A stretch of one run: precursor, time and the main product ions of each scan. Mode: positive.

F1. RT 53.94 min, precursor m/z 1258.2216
Ion m/z = 519.851 521.850 523.848 613.772 614.775 615.771 639.754 640.755 641.750 659.760
I = 391 487 255 399 305 999 360 295 939 481

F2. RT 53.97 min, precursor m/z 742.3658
Ion m/z = 86.097 90.977 109.101 184.073 185.077 317.145 458.104 471.149 476.115 493.422
I = 80 61 34 999 146 165 90 144 89 95

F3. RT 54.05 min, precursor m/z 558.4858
Ion m/z = 57.034 59.050 89.060 104.107 109.102 117.091 175.133 360.785 362.784 558.487
I = 31 822 26 39 31 232 38 26 88 999

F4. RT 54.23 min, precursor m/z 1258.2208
Ion m/z = 519.853 521.849 523.847 613.771 614.774 615.771 639.752 640.752 641.751 659.761
I = 288 431 282 419 310 999 386 273 906 489

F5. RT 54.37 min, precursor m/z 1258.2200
Ion m/z = 519.851 521.850 523.848 613.772 614.774 615.771 639.753 640.753 641.750 659.761
I = 356 422 296 368 301 999 349 296 874 444

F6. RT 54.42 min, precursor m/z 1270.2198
Ion m/z = 519.853 521.850 523.845 613.772 614.773 615.771 639.752 640.751 641.750 659.762
I = 439 381 239 476 350 999 375 432 969 486

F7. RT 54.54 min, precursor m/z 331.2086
Ion m/z = 98.985 240.866 258.877 268.263 269.267 270.270 284.856 302.867 331.209
I = 159 32 195 119 852 123 62 230 999

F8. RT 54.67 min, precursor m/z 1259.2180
Ion m/z = 521.849 523.848 615.771 616.772 617.769 641.750 642.750 643.748 659.761 661.759
I = 531 409 570 429 996 547 445 999 257 459

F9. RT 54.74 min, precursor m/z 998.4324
Ion m/z = 86.097 146.982 311.258 500.312 571.472 577.792 578.294 593.454 594.458 717.444
I = 310 633 89 75 97 81 83 999 188 77

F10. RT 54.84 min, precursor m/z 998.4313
Ion m/z = 86.097 146.982 311.259 476.316 571.472 577.801 578.293 593.454 594.457 717.444
I = 338 615 108 140 134 75 63 999 176 89

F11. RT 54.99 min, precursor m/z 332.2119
Ion m/z = 98.985 242.864 259.877 260.875 269.267 270.270 286.854 303.867 304.865 332.212
I = 148 58 110 339 125 473 116 133 392 999

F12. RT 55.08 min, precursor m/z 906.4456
Ion m/z = 86.097 146.982 237.222 439.222 476.313 547.472 548.475 569.454 570.458 693.447
I = 346 999 45 44 119 288 59 556 112 116

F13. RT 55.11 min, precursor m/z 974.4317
Ion m/z = 86.097 146.982 439.222 476.314 547.473 548.475 569.454 570.457 631.281 693.447
I = 327 999 46 98 337 50 629 98 48 112

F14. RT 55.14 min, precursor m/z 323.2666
Ion m/z = 59.050 95.086 232.835 262.214 263.218 269.892 294.836 295.836 321.128 323.266
I = 146 46 115 999 71 44 603 76 45 170

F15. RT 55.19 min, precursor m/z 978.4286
Ion m/z = 86.097 146.982 476.314 547.473 548.476 569.454 570.458 633.274 634.276 693.443
I = 305 999 146 242 98 438 197 62 66 59

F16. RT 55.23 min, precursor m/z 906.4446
Ion m/z = 86.097 146.982 237.221 439.222 476.314 547.472 548.476 569.454 570.458 693.447
I = 329 999 54 51 116 301 68 602 111 94

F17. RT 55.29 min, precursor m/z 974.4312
Ion m/z = 86.097 146.982 237.221 439.222 476.313 547.472 548.476 569.454 570.458 693.446
I = 320 999 44 61 93 309 48 634 111 108

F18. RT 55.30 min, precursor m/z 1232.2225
Ion m/z = 517.853 519.852 521.849 611.774 612.776 613.773 637.754 638.755 639.752 657.762
I = 212 376 308 310 219 957 267 217 999 464

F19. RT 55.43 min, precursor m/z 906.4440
Ion m/z = 86.097 95.086 146.982 439.222 476.314 547.473 548.477 569.454 570.458 693.445
I = 342 40 999 51 120 301 75 593 119 108

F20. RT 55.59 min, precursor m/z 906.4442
Ion m/z = 86.097 146.982 237.221 439.222 476.314 547.472 548.474 569.454 570.458 693.446
I = 369 999 53 52 100 301 51 595 120 98

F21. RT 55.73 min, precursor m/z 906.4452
Ion m/z = 86.097 146.982 237.221 439.221 476.313 547.472 548.473 569.454 570.459 693.445
I = 316 999 41 60 111 308 52 571 108 113

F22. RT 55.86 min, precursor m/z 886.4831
Ion m/z = 86.097 146.982 184.074 290.246 476.314 547.473 558.485 559.489 560.492 569.455
I = 99 92 49 67 94 48 999 400 104 64

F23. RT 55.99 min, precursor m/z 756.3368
Ion m/z = 86.097 184.073 185.077 360.188 474.118 492.128 634.315 652.327 670.336 680.322
I = 84 999 173 42 111 73 44 42 102 86

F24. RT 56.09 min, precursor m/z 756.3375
Ion m/z = 86.097 146.982 184.073 185.077 360.186 474.118 490.112 492.128 670.337 680.321
I = 83 44 999 145 38 111 39 76 93 104

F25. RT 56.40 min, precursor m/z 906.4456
Ion m/z = 86.097 146.982 476.314 547.473 548.475 569.454 570.457 648.725 649.227 693.444
I = 370 999 90 286 69 596 101 69 102 80

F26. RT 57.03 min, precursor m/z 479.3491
Ion m/z = 57.071 86.097 87.100 95.086 125.000 163.016 181.026 184.073 419.256 420.259
I = 51 999 83 43 151 243 92 67 333 142

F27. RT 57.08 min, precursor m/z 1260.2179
Ion m/z = 521.849 523.847 615.771 616.773 617.769 641.750 642.751 643.749 659.761 661.759
I = 494 387 524 388 917 493 455 999 236 492

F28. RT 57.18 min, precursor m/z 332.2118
Ion m/z = 98.985 242.864 259.878 260.875 269.267 270.270 286.854 303.868 304.865 332.212
I = 175 65 127 388 140 480 135 158 455 999

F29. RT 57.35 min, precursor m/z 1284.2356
Ion m/z = 519.852 521.849 523.848 613.773 614.774 615.771 639.753 640.754 641.750 659.761
I = 355 365 248 422 313 882 396 351 999 481

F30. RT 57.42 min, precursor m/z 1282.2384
Ion m/z = 517.854 519.852 521.850 611.774 612.776 613.773 637.754 638.757 639.752 657.763
I = 220 370 316 345 240 925 299 225 999 482

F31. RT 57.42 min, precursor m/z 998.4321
Ion m/z = 86.097 146.982 313.274 461.205 478.327 498.296 571.473 593.454 594.458 717.446
I = 288 615 92 40 42 69 96 999 178 103

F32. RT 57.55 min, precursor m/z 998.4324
Ion m/z = 86.097 104.107 146.982 313.274 476.313 571.471 578.296 593.454 594.458 717.447
I = 311 49 573 100 50 111 44 999 213 96

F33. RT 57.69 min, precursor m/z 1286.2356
Ion m/z = 521.849 523.847 615.770 616.773 617.769 641.750 642.752 643.748 659.759 661.759
I = 523 356 530 399 914 483 453 999 229 448

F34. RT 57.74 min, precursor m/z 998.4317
Ion m/z = 86.097 146.982 313.274 476.315 498.296 571.473 577.795 593.454 594.457 717.445
I = 320 606 91 78 77 109 52 999 200 112

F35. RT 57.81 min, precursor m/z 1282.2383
Ion m/z = 517.854 519.851 521.849 611.773 612.777 613.773 637.755 638.756 639.752 657.763
I = 217 362 304 313 238 934 297 248 999 446

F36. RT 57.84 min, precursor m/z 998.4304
Ion m/z = 86.097 146.982 313.274 476.314 498.297 571.472 577.294 593.454 594.457 717.446
I = 346 641 114 62 55 93 55 999 176 102

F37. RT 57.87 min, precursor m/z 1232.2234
Ion m/z = 517.854 519.851 521.849 611.774 612.775 613.773 637.754 638.757 639.752 657.763
I = 236 325 283 262 201 883 237 213 999 480

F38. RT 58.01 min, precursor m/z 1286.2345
Ion m/z = 521.850 523.848 615.771 616.772 617.769 641.750 642.751 643.748 659.760 661.759
I = 441 389 577 446 926 539 464 999 243 482

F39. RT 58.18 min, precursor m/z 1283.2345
Ion m/z = 519.852 521.849 523.849 613.773 614.775 615.771 639.752 640.753 641.750 659.761
I = 416 417 224 413 330 928 379 369 999 448

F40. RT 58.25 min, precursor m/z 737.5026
Ion m/z = 59.050 81.070 86.097 90.977 104.108 146.982 184.073 737.503
I = 34 23 93 77 31 30 751 999

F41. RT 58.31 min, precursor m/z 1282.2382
Ion m/z = 517.853 519.852 521.850 611.774 612.778 613.773 637.754 638.756 639.752 657.763
I = 224 384 297 362 236 929 301 266 999 462

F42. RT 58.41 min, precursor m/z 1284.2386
Ion m/z = 519.852 521.849 523.849 613.773 614.774 615.771 639.752 640.753 641.750 659.761
I = 356 401 221 388 310 982 398 279 999 495

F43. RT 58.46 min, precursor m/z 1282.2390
Ion m/z = 517.853 519.851 521.849 611.775 612.776 613.773 637.754 638.756 639.752 657.763
I = 206 382 287 314 203 924 304 207 999 475

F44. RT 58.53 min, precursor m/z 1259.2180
Ion m/z = 521.849 523.848 615.772 616.773 617.769 641.750 642.751 643.748 659.760 661.758
I = 466 408 506 389 966 420 435 999 224 432

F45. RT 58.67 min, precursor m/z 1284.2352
Ion m/z = 519.851 521.850 523.847 613.772 614.775 615.770 639.754 640.754 641.750 659.760
I = 358 363 235 446 358 903 356 333 999 490

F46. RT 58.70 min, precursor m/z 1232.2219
Ion m/z = 517.853 519.852 521.849 611.774 612.775 613.773 637.753 638.756 639.752 657.762
I = 232 371 351 250 198 898 264 233 999 444

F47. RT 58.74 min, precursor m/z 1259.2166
Ion m/z = 521.850 523.848 615.771 616.772 617.769 641.750 642.750 643.748 659.761 661.759
I = 532 390 542 400 999 531 420 935 226 467

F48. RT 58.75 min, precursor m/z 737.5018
Ion m/z = 81.070 86.097 90.977 104.107 168.079 184.073 373.081 467.407 737.502
I = 31 87 92 25 35 626 23 28 999

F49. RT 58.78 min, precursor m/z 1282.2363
Ion m/z = 517.854 519.852 521.850 611.774 612.777 613.773 637.755 638.755 639.752 657.762
I = 237 419 348 299 226 958 344 229 999 511

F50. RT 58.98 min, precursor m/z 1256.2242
Ion m/z = 517.854 519.852 521.849 611.774 612.775 613.773 637.755 638.756 639.752 657.763
I = 282 459 310 359 197 969 359 194 999 486

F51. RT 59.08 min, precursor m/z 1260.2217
Ion m/z = 521.850 523.847 615.770 616.773 617.770 641.750 642.752 643.748 659.763 661.759
I = 547 395 629 399 867 677 371 999 302 411

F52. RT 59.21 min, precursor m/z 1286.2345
Ion m/z = 521.849 523.848 615.771 616.772 617.770 641.750 642.751 643.748 660.761 661.758
I = 508 411 595 521 999 577 504 972 251 575

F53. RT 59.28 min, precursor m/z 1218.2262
Ion m/z = 86.097 515.857 517.854 519.851 570.680 609.777 611.776 635.758 637.753 655.764
I = 130 136 321 443 163 261 999 156 966 426

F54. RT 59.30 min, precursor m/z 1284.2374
Ion m/z = 519.852 521.850 523.849 613.773 614.774 615.771 639.752 640.754 641.750 659.761
I = 388 384 232 456 347 984 403 360 999 520

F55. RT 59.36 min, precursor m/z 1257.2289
Ion m/z = 519.852 521.850 613.773 614.775 615.772 639.752 640.753 641.750 657.763 659.760
I = 522 537 913 290 676 999 316 686 444 358

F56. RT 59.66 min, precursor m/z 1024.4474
Ion m/z = 71.074 86.097 146.982 339.290 461.205 498.299 597.487 619.469 620.471 743.458
I = 38 348 684 56 41 57 101 999 177 73

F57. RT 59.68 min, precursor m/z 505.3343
Ion m/z = 86.097 87.100 95.086 125.000 163.016 181.026 184.073 445.271 446.275 505.339
I = 519 41 25 89 134 47 43 141 67 999

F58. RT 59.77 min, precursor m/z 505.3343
Ion m/z = 71.074 86.097 87.100 125.000 163.015 181.026 184.073 445.272 446.275 505.339
I = 26 573 42 91 154 52 39 165 81 999

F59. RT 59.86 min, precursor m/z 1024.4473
Ion m/z = 81.070 86.097 146.982 339.290 498.297 502.331 597.486 619.469 620.473 743.457
I = 43 328 643 71 75 39 86 999 168 58

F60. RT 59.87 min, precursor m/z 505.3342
Ion m/z = 86.097 87.100 95.086 125.000 163.015 181.026 184.073 445.271 446.275 505.339
I = 595 49 27 100 154 60 47 178 86 999

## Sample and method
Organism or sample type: Vulcanidas insolatus
MS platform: Q Exactive
Preparation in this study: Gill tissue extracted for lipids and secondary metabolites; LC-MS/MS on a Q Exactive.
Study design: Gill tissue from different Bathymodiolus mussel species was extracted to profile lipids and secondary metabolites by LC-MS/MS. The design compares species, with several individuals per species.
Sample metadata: material: gill tissue
Dataset: Bathymodiolus comp
